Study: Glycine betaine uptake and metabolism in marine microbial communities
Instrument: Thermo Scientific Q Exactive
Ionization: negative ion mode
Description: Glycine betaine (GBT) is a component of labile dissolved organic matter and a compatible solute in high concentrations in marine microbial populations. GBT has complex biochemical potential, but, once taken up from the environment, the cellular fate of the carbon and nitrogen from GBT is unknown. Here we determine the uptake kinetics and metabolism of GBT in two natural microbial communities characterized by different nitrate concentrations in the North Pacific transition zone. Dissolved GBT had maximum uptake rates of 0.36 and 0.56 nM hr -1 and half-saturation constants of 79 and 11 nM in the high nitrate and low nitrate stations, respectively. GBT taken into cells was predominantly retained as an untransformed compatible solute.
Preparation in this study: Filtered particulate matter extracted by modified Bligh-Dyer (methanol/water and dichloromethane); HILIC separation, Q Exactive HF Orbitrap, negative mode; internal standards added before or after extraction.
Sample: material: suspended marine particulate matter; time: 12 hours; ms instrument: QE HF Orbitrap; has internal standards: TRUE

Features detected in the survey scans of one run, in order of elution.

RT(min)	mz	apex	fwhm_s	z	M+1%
6.16	227.9776	1.7e5	20	-	-
6.16	162.0777	1.7e5	6	-	-
6.16	216.0888	1.3e5	9	-	-
6.17	560.8765	1.3e5	19	-	-
6.17	125.0345	8.8e4	9	-	-
6.17	336.3274	6.7e4	7	-	-
6.19	184.0068	1.6e5	59	-	-
6.19	140.9854	8.6e4	6	-	-
6.20	138.0187	1.2e5	23	-	-
6.20	325.0090	9.0e4	7	-	-
6.22	164.0346	1.8e5	48	-	-
6.22	285.0163	1.8e5	36	-	-
6.22	216.0250	1.2e5	7	-	-
6.27	139.0583	5.0e5	21	-	-
6.27	227.9810	1.4e5	16	-	-
6.27	283.6372	7.5e4	7	-	-
6.28	60.9786	2.1e5	56	-	-
6.28	219.0441	1.6e5	20	-	-
6.30	114.9350	5.1e5	4	-	-
6.30	238.1280	8.2e4	8	-	-
6.31	60.9662	1.9e5	6	-	-
6.31	61.0051	1.8e5	14	-	-
6.31	63.9995	1.4e5	9	-	-
6.33	61.9982	2.2e5	15	-	-
6.34	60.9735	1.7e5	10	-	-
6.34	141.0005	1.2e5	54	-	-
6.36	114.9351	5.2e5	4	-	-
6.36	237.1244	5.0e5	125	-	-
6.36	138.0187	1.4e5	7	-	-
6.36	154.0866	1.2e5	29	-	-
6.37	114.0185	1.9e5	7	-	-
6.37	111.0188	1.4e5	11	-	-
6.37	100.0393	1.3e5	20	-	-
6.37	227.2016	1.2e5	14	-	-
6.37	336.3276	1.2e5	13	-	-
6.39	166.9567	1.3e5	8	-	-
6.40	171.0669	6.5e5	7	-	-
6.40	121.0509	6.3e5	7	-	-
6.40	123.0553	6.2e5	11	-	-
6.40	133.0509	6.2e5	10	-	-
6.40	148.0507	5.9e5	5	-	-
6.40	136.0507	5.8e5	7	-	-
6.40	186.0780	5.7e5	4	-	-
6.40	157.0511	5.7e5	10	-	-
6.40	163.0616	5.4e5	6	-	-
6.40	159.0668	5.3e5	5	-	-
6.40	118.0400	4.7e5	6	-	-
6.40	81.0446	4.6e5	5	-	-
6.40	150.0664	4.5e5	8	-	-
6.40	111.0553	4.5e5	8	-	-
6.40	147.0667	4.0e5	5	-	-
6.40	124.0506	4.0e5	5	-	-
6.40	175.0619	3.9e5	8	-	-
6.40	122.0348	3.8e5	6	-	-
6.40	138.0663	3.4e5	8	-	-
6.40	108.0556	3.1e5	7	-	-
6.40	95.0240	2.9e5	10	-	-
6.40	146.0714	2.9e5	10	-	-
6.40	144.0558	2.3e5	9	-	-
6.42	61.0098	1.6e5	7	-	-
6.43	125.8988	8.4e4	13	-	-
6.45	213.0737	2.2e5	12	-	-
6.45	281.9977	1.2e5	6	-	-
6.46	114.9351	5.6e5	8	-	-
6.49	117.0183	8.8e4	25	-	-
6.52	143.1068	4.0e5	41	-	-
6.52	61.0267	2.8e5	18	-	-
6.54	89.0232	6.4e5	37	-	-
6.55	68.0130	6.3e5	3	-	-
6.55	134.0350	6.2e5	4	-	-
6.55	82.0286	5.9e5	4	-	-
6.55	136.0506	5.8e5	4	-	-
6.55	123.0553	5.7e5	5	-	-
6.55	150.0664	5.7e5	5	-	-
6.55	105.0447	5.5e5	4	-	-
6.55	121.0509	5.2e5	5	-	-
6.55	133.0510	5.1e5	4	-	-
6.55	111.0553	4.9e5	4	-	-
6.55	81.0446	4.9e5	6	-	-
6.55	171.0669	4.7e5	5	-	-
6.55	110.0349	4.5e5	6	-	-
6.55	138.0663	4.2e5	4	-	-
6.55	130.0400	3.8e5	4	-	-
6.55	107.0240	3.7e5	3	-	-
6.55	118.0400	3.6e5	7	-	-
6.55	114.0185	1.8e5	14	-	-
6.55	96.0080	1.5e5	29	-	-
6.58	105.9348	1.2e5	15	-	-
6.60	72.0079	1.2e5	10	-	-
6.63	171.1383	3.0e5	22	-	-
6.63	60.9667	1.8e5	14	-	-
6.63	63.9995	1.5e5	9	-	-
6.65	193.0502	2.1e5	40	-	-
6.65	227.9759	2.0e5	48	-	-
6.66	117.0183	8.6e4	9	-	-
6.69	239.1400	1.4e5	86	-	-
6.69	144.0558	1.2e5	7	-	-
6.71	61.0094	1.3e5	14	-	-
6.71	87.0076	8.8e4	7	-	-
6.72	138.0188	9.2e4	14	-	-
6.74	227.9716	1.9e5	32	-	-
6.74	112.9981	1.2e5	33	-	-
6.74	112.9845	1.1e5	17	-	-
6.74	222.9147	8.8e4	15	-	-
6.76	294.9038	3.2e5	40	-	-
6.77	129.0911	1.4e5	38	-	-
6.79	60.9565	3.3e5	32	-	-
6.79	61.0051	1.9e5	21	-	-
6.82	246.9298	1.4e5	12	-	-
6.82	311.1686	1.0e5	9	-	-
6.83	188.9388	4.1e5	53	-	-
6.85	114.9351	4.8e5	11	-	-
6.85	400.8683	2.0e5	33	-	-
6.87	92.0242	5.6e5	6	-	-
6.87	68.0130	4.1e5	15	-	-
6.87	147.0666	2.7e5	5	-	-
6.87	124.0506	2.2e5	10	-	-
6.87	135.0302	1.4e5	16	-	-
6.87	146.0237	9.9e4	6	-	-
6.88	82.0286	6.1e5	7	-	-
6.88	228.9317	5.9e5	51	-	-
6.88	136.0506	5.4e5	8	-	-
6.88	133.0509	5.1e5	5	-	-
6.88	121.0508	4.8e5	5	-	-
6.88	123.0553	4.5e5	8	-	-
6.88	148.0507	4.0e5	12	-	-
6.88	111.0553	3.9e5	14	-	-
6.88	159.0667	3.7e5	7	-	-
6.88	163.0615	3.6e5	10	-	-
6.88	134.0350	3.6e5	13	-	-
6.88	138.0663	3.4e5	8	-	-
6.88	66.0085	3.3e5	8	-	-
6.88	122.0349	3.0e5	10	-	-
6.88	186.0780	3.0e5	5	-	-
6.88	95.0239	2.9e5	9	-	-
6.88	110.0348	2.8e5	11	-	-
6.88	175.0618	2.6e5	5	-	-
6.88	162.0665	2.5e5	8	-	-
6.88	173.0824	2.2e5	9	-	-
6.88	108.0555	1.8e5	10	-	-
6.88	108.0192	1.7e5	8	-	-
6.88	97.0395	1.6e5	8	-	-
6.88	137.0347	1.4e5	8	-	-
6.88	111.0189	1.2e5	10	-	-
6.88	184.0067	1.2e5	9	-	-
6.88	162.0776	8.9e4	7	-	-
6.88	121.0397	8.6e4	7	-	-
6.90	227.2013	1.0e5	9	-	-
6.90	440.8606	9.2e4	20	-	-
6.91	162.9593	4.6e5	68	-	-
6.91	164.0709	1.7e5	22	-	-
6.93	107.0240	2.7e5	8	-	-
6.93	334.8965	2.6e5	38	-	-
6.93	65.9972	2.5e5	14	-	-
6.93	146.0715	2.1e5	11	-	-
6.93	96.0555	1.8e5	17	-	-
6.94	131.0353	5.6e5	8	-	-
6.94	114.9351	5.1e5	8	-	-
6.94	120.0556	5.1e5	10	-	-
6.94	118.0400	4.9e5	9	-	-
6.94	130.0401	4.7e5	7	-	-
6.94	157.0511	4.6e5	8	-	-
6.94	171.0668	4.5e5	10	-	-
6.94	105.0447	4.3e5	9	-	-
6.94	61.0270	3.0e5	30	-	-
6.94	198.0781	2.3e5	8	-	-
6.94	177.0774	1.7e5	9	-	-
6.94	154.0865	1.1e5	14	-	-
6.98	222.9146	1.1e5	12	-	-
7.05	172.1211	7.9e4	8	-	-
7.07	114.0186	1.8e5	43	-	-
7.07	180.9574	1.5e5	53	-	-
7.07	138.0187	1.1e5	10	-	-
7.09	166.9567	1.6e5	38	-	-
7.09	147.0667	1.5e5	7	-	-
7.09	246.9299	1.3e5	21	-	-
7.12	141.0004	1.2e5	22	-	-
7.13	100.9845	3.5e5	70	-	-
7.13	194.9052	9.0e4	6	-	-
7.15	61.0034	3.6e5	5	-	-
7.16	117.9276	1.6e5	32	-	-
7.18	118.0400	3.0e5	8	-	-
7.18	61.0045	1.8e5	5	-	-
7.18	186.0780	1.7e5	17	-	-
7.18	146.9725	1.7e5	28	-	-
7.18	95.9790	9.1e4	9	-	-
7.20	76.9688	1.8e5	37	-	-
7.21	122.0348	9.4e4	7	-	-
7.23	124.0506	1.0e5	11	-	-
7.24	123.9010	2.3e5	27	-	-
7.24	146.9650	1.7e5	43	-	-
7.26	74.9926	2.2e5	24	-	-
7.26	186.9652	2.0e5	27	-	-
7.26	125.9937	1.3e5	23	-	-
7.26	72.9919	9.8e4	7	-	-
7.26	106.9797	7.4e4	8	-	-
7.28	129.0910	1.2e5	21	-	-
7.28	92.0494	1.1e5	14	-	-
7.29	184.0067	1.9e5	15	-	-
7.31	156.9423	1.1e5	18	-	-
7.32	114.9351	4.9e5	21	-	-
7.32	60.9752	2.1e5	10	-	-
7.34	252.9378	1.8e5	32	-	-
7.34	292.9304	1.2e5	19	-	-
7.34	146.9651	1.2e5	4	-	-
7.34	144.9567	1.2e5	24	-	-
7.34	154.0866	1.1e5	12	-	-
7.35	61.0272	3.4e5	26	-	-
7.37	114.9351	4.4e5	8	-	-
7.39	227.9696	2.1e5	16	-	-
7.40	99.0188	1.3e5	9	-	-
7.45	126.9861	2.3e5	26	-	-
7.45	560.8758	1.8e5	10	-	-
7.45	110.0348	1.5e5	21	-	-
7.45	79.9561	1.2e5	19	-	-
7.47	157.0511	6.2e5	5	-	-
7.47	133.0509	5.9e5	5	-	-
7.47	134.0350	4.7e5	6	-	-
7.47	159.0667	4.6e5	6	-	-
7.47	61.0170	3.8e5	24	-	-
7.47	163.0617	3.6e5	7	-	-
7.47	147.0667	3.6e5	4	-	-
7.47	60.9670	3.6e5	4	-	-
7.47	186.0779	3.5e5	4	-	-
7.47	148.0507	3.5e5	7	-	-
7.47	122.0349	3.4e5	8	-	-
7.47	175.0616	3.1e5	3	-	-
7.47	162.0665	3.0e5	3	-	-
7.47	173.0824	2.9e5	5	-	-
7.47	161.0453	2.0e5	6	-	-
7.47	138.0663	1.4e5	15	-	-
7.48	156.9423	1.3e5	17	-	-
7.50	227.9730	1.8e5	16	-	-
7.50	246.9300	1.4e5	18	-	-
7.50	146.9651	1.2e5	7	-	-
7.51	222.9145	1.1e5	10	-	-
7.51	146.0238	1.1e5	29	-	-
7.51	184.0067	1.1e5	15	-	-
7.51	143.0703	8.8e4	9	-	-
7.51	129.0547	8.0e4	8	-	-
7.53	165.0186	3.6e5	57	-	-
7.53	164.0345	1.5e5	40	-	-
7.53	92.0494	1.3e5	19	-	-
7.54	61.0024	3.9e5	16	-	-
7.54	61.9981	2.2e5	17	-	-
7.54	105.9348	1.5e5	47	-	-
7.54	138.0187	1.0e5	6	-	-
7.54	141.0005	1.0e5	11	-	-
7.56	111.0553	2.1e5	15	-	-
7.57	140.9646	1.1e5	27	-	-
7.60	95.0239	8.0e4	7	-	-
7.62	61.0267	2.5e5	12	-	-
7.64	60.9742	1.1e5	8	-	-
7.65	214.0800	1.9e5	23	-	-
7.65	147.0667	1.2e5	15	-	-
7.67	61.0048	2.1e5	14	-	-
7.67	96.9686	1.0e5	6	-	-
7.68	226.8735	8.8e4	4	-	-
7.70	193.0501	9.7e4	6	-	-
7.71	237.9094	1.3e5	11	-	-
7.71	87.0076	1.1e5	5	-	-
7.73	60.9669	2.6e5	24	-	-
7.74	135.9441	2.6e5	12	-	-
7.74	388.6393	1.4e5	7	-	-
7.76	307.6776	1.8e5	48	-	-
7.76	184.0067	1.7e5	5	-	-
7.76	115.0390	1.6e5	20	-	-
7.76	101.0232	8.7e4	5	-	-
7.77	120.0556	3.8e5	4	-	-
7.77	130.0401	3.3e5	8	-	-
7.77	107.0433	2.6e5	12	-	-
7.77	124.0506	1.9e5	7	-	-
7.77	117.0182	1.0e5	7	-	-
7.79	299.6853	3.9e5	41	-	-
7.79	224.7626	2.5e5	50	-	-
7.79	284.7332	2.3e5	20	-	-
7.80	181.8415	2.2e5	26	-	-
7.80	284.2679	1.7e5	30	-	-
7.80	129.0912	1.3e5	21	-	-
7.82	130.0863	1.4e5	16	-	-
7.83	60.8695	5.6e5	8	-	-
7.83	262.7387	3.8e5	9	-	-
7.83	264.7367	3.3e5	13	-	-
7.83	366.6481	2.9e5	22	-	-
7.83	60.9788	2.2e5	7	-	-
7.83	300.6844	1.5e5	14	-	-
7.85	340.8474	4.4e5	13	-	-
7.85	158.8442	3.6e5	16	-	-
7.85	368.6479	2.9e5	17	-	-
7.85	364.6489	2.7e5	24	-	-
7.85	286.7312	2.6e5	16	-	-
7.85	214.0806	2.3e5	51	-	-
7.85	61.0045	2.0e5	14	-	-
7.86	221.8955	3.7e5	19	-	-
7.86	219.8976	1.8e5	22	-	-
7.86	296.6885	1.3e5	12	-	-
7.86	137.9396	1.1e5	13	-	-
7.86	96.9687	8.9e4	5	-	-
7.88	392.8197	3.4e5	19	-	-
7.88	390.8217	2.8e5	17	-	-
7.88	208.0612	1.4e5	17	-	-
7.88	369.6469	1.3e5	14	-	-
7.89	80.9216	3.0e5	21	-	-
7.89	308.6763	1.2e5	16	-	-
7.89	394.8175	9.8e4	4	-	-
7.91	167.8508	4.4e5	55	-	-
7.91	78.9120	2.8e5	11	-	-
7.91	80.9097	2.8e5	11	-	-
7.91	226.0542	2.6e5	35	-	-
7.91	367.6485	2.1e5	17	-	-
7.91	223.8934	2.0e5	16	-	-
7.92	162.8402	3.2e5	17	-	-
7.92	283.9360	2.6e5	9	3	36
7.92	342.8453	2.3e5	13	-	-
7.92	258.9231	2.1e5	11	-	-
7.92	120.9082	1.1e5	17	-	-
7.94	60.9565	3.5e5	12	-	-
7.94	365.6497	2.0e5	18	-	-
7.94	362.6505	1.7e5	20	-	-
7.96	222.7646	3.6e5	21	-	-
7.96	281.9379	1.1e5	8	-	-
7.96	285.9341	9.5e4	13	-	-
7.97	145.0510	6.0e5	12	-	-
7.97	120.0556	3.9e5	4	-	-
7.97	202.0113	2.9e5	14	-	-
7.97	94.9127	2.6e5	27	-	-
7.97	96.9105	2.3e5	17	-	-
7.97	110.0348	2.2e5	12	-	-
7.97	338.8495	2.2e5	12	-	-
7.99	204.0092	2.8e5	13	-	-
7.99	63.9995	1.4e5	5	-	-
8.00	122.0844	3.2e5	17	-	-
8.00	301.8888	2.0e5	34	-	-
8.00	303.8869	1.5e5	15	-	-
8.00	372.6477	1.2e5	11	-	-
8.02	184.0853	4.4e5	12	-	-
8.02	178.8475	1.2e5	4	-	-
8.03	370.6472	2.6e5	21	-	-
8.03	117.0183	1.0e5	7	-	-
8.05	179.8436	2.3e5	37	-	-
8.05	124.0505	1.5e5	7	-	-
8.06	169.8488	5.5e5	53	-	-
8.06	76.9688	1.0e5	18	-	-
8.08	61.0270	3.3e5	39	-	-
8.08	112.9845	1.1e5	13	-	-
8.09	121.0509	5.1e5	6	-	-
8.09	157.0510	3.4e5	5	-	-
8.09	148.0507	2.5e5	23	-	-
8.09	296.6883	2.3e5	6	-	-
8.09	133.0510	2.3e5	21	-	-
8.09	298.6867	2.1e5	10	-	-
8.09	150.0664	2.0e5	31	-	-
8.09	300.6843	1.4e5	16	-	-
8.11	220.7666	1.4e5	43	-	-
8.12	267.0738	1.1e5	6	-	-
8.14	137.9394	1.1e5	7	-	-
8.15	99.0188	1.6e5	17	-	-
8.17	96.9106	1.7e5	9	-	-
8.17	131.0833	1.6e5	14	-	-
8.17	114.0185	1.4e5	15	-	-
8.18	302.6826	2.5e5	52	-	-
8.21	65.0133	4.7e5	5	-	-
8.21	171.0668	2.7e5	7	-	-
8.21	186.0779	1.6e5	8	-	-
8.21	138.0663	1.3e5	5	-	-
8.21	189.0775	8.9e4	5	-	-
8.24	115.0390	1.9e5	37	-	-
8.26	304.6805	3.2e5	52	-	-
8.26	306.6783	2.6e5	48	-	-
8.26	118.9103	1.7e5	13	-	-
8.29	284.2679	1.0e5	15	-	-
8.31	210.0591	2.1e5	19	-	-
8.31	224.8754	1.1e5	18	-	-
8.31	117.0182	1.0e5	10	-	-
8.32	60.9790	2.1e5	7	-	-
8.32	184.0068	1.1e5	23	-	-
8.36	112.9981	1.3e5	15	-	-
8.37	92.0242	5.4e5	9	-	-
8.37	123.0553	4.3e5	12	-	-
8.37	105.0447	4.1e5	8	-	-
8.37	159.0666	3.5e5	4	-	-
8.37	227.9642	2.3e5	58	-	-
8.37	60.9778	1.7e5	56	-	-
8.37	189.0773	1.5e5	9	-	-
8.37	112.9845	1.2e5	9	-	-
8.40	61.0094	1.7e5	17	-	-
8.42	166.9567	1.1e5	9	-	-
8.44	136.0506	4.4e5	9	-	-
8.44	61.0359	3.3e5	58	-	-
8.44	61.0271	2.6e5	11	-	-
8.44	99.0188	2.1e5	18	-	-
8.44	227.9669	1.4e5	6	-	-
8.44	308.6764	1.3e5	10	-	-
8.45	165.8937	2.4e5	18	-	-
8.45	239.1401	1.0e5	14	-	-
8.47	193.0502	9.7e4	7	-	-
8.49	163.8957	2.0e5	22	-	-
8.49	256.2363	1.7e5	23	-	-
8.50	186.0779	2.5e5	14	-	-
8.50	171.8470	1.7e5	61	-	-
